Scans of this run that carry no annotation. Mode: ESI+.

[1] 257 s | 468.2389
109.098 10
110.068 4
127.109 10
156.073 6
225.132 2
271.136 4
285.153 12
286.154 2
343.157 16
344.165 100
345.169 24
346.169 3
466.280 5
468.240 8

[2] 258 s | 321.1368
108.078 5
124.073 7
134.057 12
136.073 6
138.051 10
138.088 15
148.072 76
149.077 7
162.088 7
164.067 20
166.044 10
166.082 43
176.065 8
190.082 46
194.077 32
195.081 6
202.117 11
216.097 55
217.101 8
229.129 17
230.112 47
231.115 10
257.122 17
258.107 100
259.111 13
275.133 4
286.099 9
304.112 17

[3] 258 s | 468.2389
109.097 4
110.068 2
127.108 3
156.074 5
271.137 4
285.154 17
286.156 4
343.158 17
344.165 100
345.168 25
346.171 4
466.280 4
468.238 7

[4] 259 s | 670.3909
112.109 3
147.040 14
159.080 3
170.150 2
187.071 10
188.076 2
188.161 12
189.164 2
205.081 63
206.085 13
262.138 19
263.141 3
276.155 3
321.137 2
323.142 1
333.211 41
334.213 13
341.148 2
353.151 2
367.203 1
448.307 10
449.311 3
466.319 2
537.282 13
538.290 6
652.383 5
653.384 2
670.392 100

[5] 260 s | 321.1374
106.062 9
124.073 7
134.057 18
136.072 7
138.051 9
138.089 9
148.072 100
149.077 14
162.088 6
164.067 15
166.046 8
166.082 66
176.066 20
190.082 29
194.077 55
195.080 6
202.118 7
216.097 35
217.100 6
229.129 7
230.112 35
257.123 12
258.107 76
259.111 12
286.101 8
299.138 6
304.111 14
317.146 9

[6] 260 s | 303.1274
121.026 2
148.073 2
166.997 23
168.003 4
168.994 7
180.098 2
226.069 11
229.128 4
257.123 6
258.107 2
261.037 100
262.040 14
263.034 29
264.037 3

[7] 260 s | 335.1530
124.073 3
148.073 3
167.034 9
185.045 12
200.095 3
203.054 14
210.107 3
212.102 10
213.101 2
214.068 3
214.117 4
215.076 7
215.114 6
221.065 16
227.079 3
228.084 8
229.090 6
229.128 20
240.098 4
242.100 4
243.108 27
244.112 3
257.123 100
258.126 17
259.133 3
285.117 52
286.121 6
303.127 8

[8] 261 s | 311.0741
92.047 17
108.042 36
109.045 2
127.047 4
141.050 4
154.058 10
155.065 7
156.008 38
156.073 100
157.011 2
157.076 6
173.054 8
218.018 10
230.074 5
245.098 12
311.074 18

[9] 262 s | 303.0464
121.026 3
166.997 31
168.003 5
168.994 9
226.069 13
261.037 100
262.040 13
263.034 28
264.036 2
303.047 3

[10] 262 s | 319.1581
83.084 9
106.063 7
108.078 41
124.073 8
126.088 18
134.056 19
135.064 7
136.072 49
148.072 100
149.076 7
150.088 68
166.082 60
167.087 6
168.098 42
176.067 16
178.082 22
194.076 61
195.080 5
196.092 14
216.097 9
228.096 4
230.112 8
233.160 7
256.091 9
258.106 14
261.037 15
275.168 5
317.146 5

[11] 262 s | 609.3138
261.038 10
263.036 10
301.149 10
303.046 15
304.050 8
305.043 21
311.075 21
333.053 7
343.158 25
344.164 46
358.144 14
359.152 93
360.157 24
464.210 11
465.213 9
466.223 73
467.229 50
468.239 100
469.243 31
482.217 13
483.226 9
484.229 7
485.244 10
591.306 17
592.307 8
593.320 50
594.322 13
609.313 7

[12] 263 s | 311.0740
92.047 20
93.052 2
108.042 40
109.045 2
127.047 4
141.050 4
154.058 11
155.064 7
156.007 37
156.073 100
157.010 2
157.075 6
173.054 9
218.018 9
230.074 5
245.098 11
311.074 14

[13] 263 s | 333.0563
123.041 3
124.048 4
141.017 2
166.997 6
168.004 2
203.031 4
231.025 4
233.042 3
256.078 8
257.123 2
259.021 50
260.024 8
261.018 16
276.024 8
278.020 2
291.046 100
292.050 12
293.044 27
294.047 2
333.055 12

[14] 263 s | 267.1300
77.037 9
91.053 15
93.069 9
103.053 10
105.067 23
107.046 100
119.082 14
121.061 21
121.098 16
123.077 51
124.045 9
133.063 51
133.098 12
134.986 25
135.077 11
139.002 11
145.097 12
147.076 59
149.056 10
159.077 42
163.105 9
165.049 11
172.985 9
173.093 10
201.017 10
203.054 10
219.027 27
221.068 12

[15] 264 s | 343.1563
107.084 8
109.098 10
121.062 13
123.039 19
123.078 16
133.096 13
135.043 12
137.093 11
139.073 10
160.134 9
161.093 8
163.071 11
165.049 13
180.102 10
185.046 10
193.080 9
197.072 10
201.089 9
207.093 9
209.075 15
229.060 9
287.048 20
315.042 100
321.122 22
330.066 12
339.133 19
341.146 15
343.153 32

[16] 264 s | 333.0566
95.047 3
123.041 5
124.049 6
138.052 2
141.018 3
166.997 8
168.004 4
203.033 7
224.053 2
231.027 4
233.041 4
255.027 3
256.078 10
259.021 62
260.024 10
261.019 18
276.024 10
278.021 2
291.047 100
292.050 16
293.044 27
294.046 2
333.056 12

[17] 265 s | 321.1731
83.084 13
97.062 9
102.087 15
108.079 74
123.040 40
123.077 21
124.072 10
126.088 35
132.077 10
134.057 19
136.072 62
148.071 42
150.088 100
151.093 12
152.063 9
166.082 15
168.098 65
178.082 32
194.076 34
196.091 34
197.091 10
209.075 10
258.108 23
261.036 11
261.151 15
275.168 11
299.135 11
317.149 13

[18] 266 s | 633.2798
123.039 5
137.055 6
139.069 4
180.099 6
181.085 6
251.117 5
295.144 5
311.140 6
323.141 5
325.159 5
329.149 5
333.056 8
341.150 4
343.118 15
344.115 5
345.142 7
436.175 7
450.193 14
451.196 5
465.213 13
466.222 6
491.196 5
508.198 65
509.202 51
510.212 100
511.215 25
512.221 4
633.276 22

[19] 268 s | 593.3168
343.156 79
344.163 100
345.167 22
346.170 2
466.221 3
467.228 3
468.237 23
469.243 18
470.247 5
591.301 6
593.317 35

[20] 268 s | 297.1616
83.083 14
96.078 5
110.057 19
120.077 5
124.072 31
125.079 18
126.087 21
136.072 24
164.066 26
166.081 4
180.097 11
197.102 5
210.110 4
211.117 45
212.124 21
213.132 4
224.125 5
225.133 25
226.138 11
239.149 4
269.122 14
270.127 19
271.136 27
272.143 6
283.136 21
284.141 8
285.152 100
286.155 20

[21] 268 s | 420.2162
83.085 2
109.098 3
113.056 3
123.076 3
126.087 6
129.099 3
130.059 4
139.107 2
149.057 3
159.111 3
180.097 4
211.141 2
235.113 3
236.123 4
237.100 3
294.130 12
295.136 100
296.140 22
297.141 3
299.133 5
301.146 36
302.150 5
343.153 4
382.106 2
399.111 4
401.128 2
417.339 2
420.216 2

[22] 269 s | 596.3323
285.151 2
343.155 46
344.163 100
345.167 44
346.171 7
468.235 17
469.241 17
470.251 36
471.254 10
593.315 24
594.318 13
596.334 10

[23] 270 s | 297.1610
83.083 12
96.078 9
110.056 36
124.072 63
125.079 33
126.087 20
136.072 32
164.066 47
165.068 4
166.081 12
178.081 5
180.096 15
211.117 56
212.124 24
213.128 7
224.126 8
225.132 26
226.138 10
239.147 10
265.126 5
269.121 16
270.128 18
271.136 20
272.143 8
283.135 19
284.141 8
285.151 100
286.155 18

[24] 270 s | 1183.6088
343.156 9
344.160 2
467.228 3
591.300 100
592.304 38
593.313 21
594.317 5
595.331 9
596.333 3

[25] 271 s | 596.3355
126.087 2
166.082 3
285.152 2
343.156 45
344.163 100
345.169 69
346.173 12
468.236 16
469.242 16
470.252 75
471.255 21
472.258 4
593.315 22
594.319 12
596.336 20

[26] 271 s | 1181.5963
343.156 10
344.161 2
467.231 3
591.302 100
592.305 39
593.316 20
594.321 6
595.332 10

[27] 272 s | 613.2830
97.062 8
123.075 6
137.055 6
166.079 7
180.095 7
202.079 17
264.046 7
311.144 5
313.144 13
315.160 7
321.148 10
323.136 6
325.145 14
326.147 7
327.157 8
329.147 7
343.156 11
344.165 8
365.138 100
366.143 31
367.154 13
467.227 7
468.238 7
490.219 28
491.227 23
492.232 21
592.304 7
613.281 52

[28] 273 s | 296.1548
95.082 11
96.079 28
106.062 11
110.056 47
124.071 100
125.080 26
126.085 12
133.098 14
136.072 26
139.070 14
164.066 65
166.082 21
180.096 16
203.053 12
211.117 60
212.125 25
224.123 16
225.133 42
226.137 14
237.104 16
265.126 11
269.115 14
270.129 12
271.138 28
272.140 15
283.135 19
285.152 95
286.154 23

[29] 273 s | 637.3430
180.095 3
181.077 2
299.131 4
301.147 3
343.157 11
344.163 10
394.204 6
395.205 2
408.215 3
438.194 4
452.204 2
466.222 100
467.228 65
468.234 37
469.241 13
591.301 34
592.307 13
593.310 3

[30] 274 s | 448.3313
128.067 18
161.128 4
255.206 3
273.215 4
430.321 100
431.324 32
432.328 5

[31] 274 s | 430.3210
95.083 1
100.073 2
107.081 1
110.057 1
119.083 1
121.099 1
123.076 1
124.076 1
128.067 20
129.071 2
135.077 1
140.103 2
145.097 1
147.114 1
153.086 1
156.097 1
159.114 2
161.129 4
166.082 1
168.097 1
173.127 1
209.073 1
255.204 2
273.214 5
274.218 1
343.159 1
412.310 2
430.321 100

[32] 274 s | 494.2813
265.098 5
396.316 46
397.319 15
398.324 3
414.327 100
415.330 31
416.333 5
494.280 13

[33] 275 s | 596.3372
126.087 2
166.082 3
181.078 2
209.073 2
271.141 2
301.147 2
343.157 45
344.163 100
345.170 62
346.173 11
467.231 2
468.236 16
469.242 14
470.253 67
471.256 20
472.260 4
593.317 23
594.322 11

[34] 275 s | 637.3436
180.098 4
209.075 2
289.146 3
301.148 12
303.161 2
329.141 5
343.157 16
344.164 32
345.167 7
394.204 4
438.191 5
450.223 2
452.207 2
465.216 8
466.222 82
467.228 59
468.237 100
469.240 27
470.242 4
589.285 3
591.301 24
592.306 10
593.317 57
594.323 14
595.325 3

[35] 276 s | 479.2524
99.041 55
147.114 22
157.097 25
159.112 38
171.110 19
183.113 24
185.127 22
187.108 21
197.128 29
205.118 28
207.130 33
225.121 25
229.152 25
231.132 24
241.118 23
241.152 23
247.164 100
281.153 22
283.161 19
299.197 24
323.155 25
341.169 27
383.211 26
407.211 28
425.221 32
433.245 26
443.237 25
461.239 20

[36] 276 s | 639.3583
180.097 3
289.147 3
301.147 12
303.163 2
329.141 5
343.157 15
344.165 33
345.169 10
387.183 7
388.183 8
394.205 3
438.193 3
465.210 4
466.223 63
467.228 40
468.237 100
469.241 32
470.243 6
590.289 3
591.301 21
592.306 7
593.317 59
594.322 24
595.322 5
639.350 2

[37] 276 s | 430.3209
97.063 4
100.073 3
107.083 4
109.098 5
112.079 3
119.084 3
121.060 5
121.097 3
123.041 3
123.079 5
124.073 4
127.073 4
128.068 14
137.052 4
139.074 3
157.093 3
161.127 11
163.107 4
166.084 5
185.128 3
197.074 4
223.089 4
255.208 7
267.111 3
273.216 9
414.322 7
428.307 6
430.320 100

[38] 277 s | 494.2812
97.062 3
101.056 3
123.037 5
137.054 4
139.073 3
166.082 4
180.094 3
237.101 5
255.115 3
265.098 14
266.101 4
269.131 4
323.136 3
343.158 3
345.058 3
393.214 3
396.315 43
397.321 19
398.326 3
414.327 100
415.331 30
416.340 15
417.347 4
441.300 3
447.231 3
461.244 3
473.334 4
494.277 16

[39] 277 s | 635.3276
115.072 7
299.133 3
301.148 3
343.158 4
344.163 7
357.137 6
358.143 4
386.173 3
387.182 100
388.185 23
389.189 4
392.188 2
406.201 2
421.226 3
464.207 15
465.214 21
466.220 23
467.228 12
468.238 19
469.239 3
510.246 13
511.254 12
512.260 3
589.287 12
590.289 4
591.301 6
593.318 11

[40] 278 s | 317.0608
124.073 2
153.018 12
155.014 3
181.012 14
182.016 3
183.009 5
240.083 10
275.051 100
276.055 13
277.049 26
278.051 3
317.060 5

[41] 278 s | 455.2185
69.068 15
111.114 26
120.008 13
122.023 18
129.124 6
173.054 7
191.102 12
197.090 9
209.072 7
215.102 24
216.105 8
217.117 8
221.057 5
225.121 12
229.116 7
243.131 19
244.135 6
245.147 6
247.073 5
267.168 41
268.171 8
275.104 9
285.178 100
286.182 30
303.189 6
317.148 21
318.154 5
331.182 7

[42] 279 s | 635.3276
115.072 4
299.132 8
348.199 4
357.137 5
358.142 3
359.150 6
386.172 3
387.181 100
388.185 25
389.186 4
392.188 3
406.203 3
421.226 4
464.206 21
465.212 16
466.221 37
467.225 9
468.237 5
510.247 11
511.251 11
512.260 7
513.266 4
589.286 9
590.291 2
591.301 11
592.300 3
593.319 2

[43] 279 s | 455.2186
69.068 28
109.098 29
111.114 34
120.008 17
122.024 20
127.108 42
129.123 8
173.053 10
191.103 16
197.089 9
203.100 12
209.074 10
215.101 37
217.115 8
221.058 9
223.072 9
225.120 20
235.071 8
243.131 24
247.071 8
267.167 33
268.168 11
275.106 12
285.177 100
286.181 37
317.148 31
318.152 12
331.183 13

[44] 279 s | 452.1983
69.067 8
109.098 30
111.114 10
120.009 17
122.024 24
127.107 38
189.086 6
191.102 19
197.091 9
203.101 9
205.117 7
215.102 27
217.117 6
221.057 11
225.122 20
229.116 7
235.073 6
243.131 17
267.167 34
268.170 8
275.103 11
285.178 100
286.181 23
289.140 6
303.186 8
317.148 24
331.182 13
431.320 12

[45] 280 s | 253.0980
95.083 5
105.068 10
109.062 11
115.053 12
119.080 5
120.991 6
121.057 7
123.076 30
125.054 9
128.057 9
131.081 7
133.061 5
133.099 8
135.024 7
135.079 9
137.056 100
137.093 9
139.071 6
141.020 5
145.096 6
153.017 7
159.113 6
165.068 5
172.982 6
177.121 6
193.081 7
199.029 5
211.053 5

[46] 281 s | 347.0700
81.067 3
108.078 3
119.081 3
123.040 6
133.099 2
137.054 3
153.018 5
180.135 3
181.012 7
182.018 4
194.076 4
196.091 7
210.074 4
217.047 4
224.121 7
245.039 5
254.192 3
270.091 9
273.034 32
274.035 5
275.034 11
290.038 14
291.040 2
292.035 7
305.061 100
306.064 13
307.058 36
347.069 7

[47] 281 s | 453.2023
69.068 12
95.082 5
109.097 60
110.068 14
111.115 13
121.061 5
122.023 6
123.038 9
127.108 100
128.111 9
156.071 8
165.085 6
166.083 7
169.095 5
181.076 6
209.073 11
215.099 8
221.057 6
243.132 9
267.168 20
285.177 36
286.182 17
317.148 7
331.181 7
399.273 7
406.295 7
432.335 6
451.252 9

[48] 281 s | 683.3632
115.071 4
137.051 6
166.083 3
182.073 3
193.079 3
195.094 8
197.072 7
209.073 8
211.087 3
221.106 3
255.117 5
271.112 4
278.168 16
295.143 4
299.130 3
351.163 4
369.179 4
381.178 5
385.172 4
387.188 4
395.157 4
397.180 3
409.180 4
409.207 5
413.167 3
593.315 3
681.319 5
683.364 100

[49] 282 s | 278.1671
69.067 12
84.078 6
86.094 100
87.097 5
91.051 3
103.051 8
105.067 2
107.045 4
112.072 76
113.075 5
119.081 2
123.040 47
124.043 3
131.045 58
132.049 6
133.060 14
140.102 2
147.076 21
149.055 81
150.058 7
154.118 3
165.086 2
168.133 88
169.137 8
175.070 4
193.080 19
260.158 9
278.167 83

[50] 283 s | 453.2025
69.067 10
95.047 8
107.082 15
109.097 84
110.067 8
110.101 9
127.107 100
128.112 10
131.081 9
133.098 8
145.099 9
147.075 7
147.112 10
157.095 7
159.112 11
166.081 8
169.095 12
191.100 8
209.073 11
213.156 9
227.171 18
261.179 8
267.113 15
285.176 11
355.253 13
356.258 9
451.250 7
453.201 11

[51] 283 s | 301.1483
97.061 11
99.041 10
109.097 8
111.040 9
123.077 10
124.072 6
180.097 14
185.102 7
200.126 8
213.094 15
213.132 19
214.139 28
225.105 7
227.111 23
229.127 8
241.128 20
242.135 28
243.140 9
257.122 6
257.156 7
258.128 14
259.137 15
261.036 9
273.151 64
274.158 8
285.114 6
286.117 9
301.146 100

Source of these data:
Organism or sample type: Homo sapiens
MS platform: maXis
Method: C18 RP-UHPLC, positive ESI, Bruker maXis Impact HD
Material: feces (swab extract)
Extract: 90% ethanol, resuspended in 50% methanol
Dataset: feeding study
